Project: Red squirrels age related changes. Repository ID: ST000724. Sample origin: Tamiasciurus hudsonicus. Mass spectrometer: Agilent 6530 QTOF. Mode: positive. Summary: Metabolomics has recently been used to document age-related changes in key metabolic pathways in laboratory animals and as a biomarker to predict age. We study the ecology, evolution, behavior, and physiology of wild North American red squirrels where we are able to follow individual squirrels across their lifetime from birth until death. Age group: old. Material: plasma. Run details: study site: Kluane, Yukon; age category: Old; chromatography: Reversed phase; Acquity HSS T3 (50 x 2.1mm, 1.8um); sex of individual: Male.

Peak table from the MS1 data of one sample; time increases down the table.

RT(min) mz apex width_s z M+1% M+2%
23.50 876.586 7.2e3 6 - - -
23.50 316.253 5.7e3 2 - - -
23.50 453.334 5.0e3 5 - - -
23.50 881.739 3.4e3 19 - - -
23.50 319.259 2.8e3 3 - - -
23.51 846.583 1.1e4 3 - - -
23.51 541.354 7.3e3 3 1 37 -
23.51 399.325 5.2e3 3 - - -
23.51 406.759 4.2e3 6 - - -
23.51 869.591 4.0e3 17 - - -
23.51 718.505 3.1e3 5 - - -
23.51 943.532 2.9e3 5 - - -
23.52 645.490 7.7e3 3 1 44 24
23.52 809.562 6.3e3 11 - - -
23.52 182.969 5.0e3 18 - - -
23.52 525.359 4.7e3 2 - - -
23.53 445.367 9.8e3 2 - - -
23.53 758.550 4.3e3 4 - - -
23.54 557.440 4.8e3 3 1 38 -
23.54 437.760 9.1e3 5 2 48 -
23.54 839.056 6.6e3 5 - - -
23.54 429.770 6.0e3 7 - - -
23.54 436.279 4.9e3 5 - - -
23.54 902.543 4.7e3 6 - - -
23.54 438.759 4.7e3 6 2 44 -
23.54 463.378 3.9e3 9 1 39 -
23.54 369.155 3.0e3 5 - - -
23.55 378.729 1.2e4 4 2 49 -
23.55 358.713 6.2e3 5 2 49 -
23.55 369.160 3.4e3 5 - - -
23.55 444.768 3.3e3 6 2 52 -
23.55 513.412 3.0e3 3 - - -
23.56 506.362 1.7e4 9 1 31 -
23.56 849.053 3.4e3 6 - - -
23.57 435.779 8.8e3 6 - - -
23.58 829.052 3.6e3 9 - - -
23.58 850.049 3.3e3 23 - - -
23.59 829.567 1.5e4 5 2 87 -
23.59 830.581 1.2e4 11 1 41 -
23.59 392.797 5.5e3 6 2 60 -
23.59 840.047 3.0e3 6 - - -
23.59 421.769 9.8e3 4 2 32 -
23.59 822.065 5.9e3 3 - - -
23.59 831.061 4.8e3 6 1 51 52
23.59 788.564 3.2e3 3 - - -
23.60 897.529 6.7e3 4 - - -
23.60 898.532 6.5e3 6 1 56 -
23.60 904.533 3.9e3 12 1 66 77
23.60 886.555 3.9e3 11 1 73 -
23.60 742.537 3.1e3 6 1 48 -
23.60 813.572 2.9e3 15 - - -
23.61 832.578 6.0e3 7 1 65 -
23.61 892.563 4.0e3 7 1 62 -
23.61 860.568 3.7e3 4 - - -
23.61 790.577 2.9e3 3 1 68 -
23.61 411.770 2.8e3 5 2 64 -
23.61 912.585 2.8e3 5 - - -
23.62 883.550 4.2e3 8 - - -
23.63 888.570 6.3e3 8 1 63 -
23.63 842.056 4.4e3 12 - - -
23.64 440.770 9.9e3 6 2 58 -
23.64 390.728 5.6e3 4 2 43 -
23.64 872.579 4.9e3 12 - - -
23.64 758.564 4.5e3 5 1 52 67
23.64 861.565 4.0e3 11 2 78 -
23.64 367.335 3.8e3 3 - - -
23.64 808.580 1.9e4 5 1 52 -
23.64 432.772 9.1e3 8 - - -
23.64 406.759 5.5e3 6 1 24 -
23.64 922.536 3.9e3 10 1 71 -
23.64 932.554 2.8e3 4 - - -
23.65 876.701 3.9e3 8 - - -
23.65 126.986 3.5e3 20 - - -
23.65 790.565 2.9e3 4 - - -
23.66 697.526 1.5e4 4 1 41 12
23.66 874.579 1.1e4 4 1 59 68
23.67 705.553 5.1e3 3 1 47 -
23.67 357.250 4.6e3 4 - - -
23.67 841.052 3.8e3 5 - - -
23.68 875.707 5.2e3 7 - - -
23.68 748.548 3.1e3 4 - - -
23.69 400.794 5.3e3 4 2 52 -
23.69 454.335 2.9e3 6 - - -
23.70 555.370 7.6e3 3 1 34 -
23.70 853.716 3.7e3 8 - - -
23.70 831.584 3.7e3 7 - - -
23.71 608.466 1.7e4 4 1 35 9
23.71 630.448 7.1e3 4 1 39 -
23.71 806.569 5.2e3 9 - - -
23.71 884.542 4.6e3 3 - - -
23.71 883.540 3.9e3 9 - - -
23.72 832.604 1.6e4 6 1 58 -
23.72 351.148 8.0e3 9 - - -
23.72 891.565 4.0e3 4 - - -
23.72 353.147 3.5e3 9 - - -
23.73 834.589 5.2e3 12 - - -
23.73 441.773 5.1e3 12 2 51 -
23.73 539.377 3.8e3 3 - - -
23.73 433.777 3.6e3 13 2 58 -
23.73 892.545 3.2e3 5 - - -
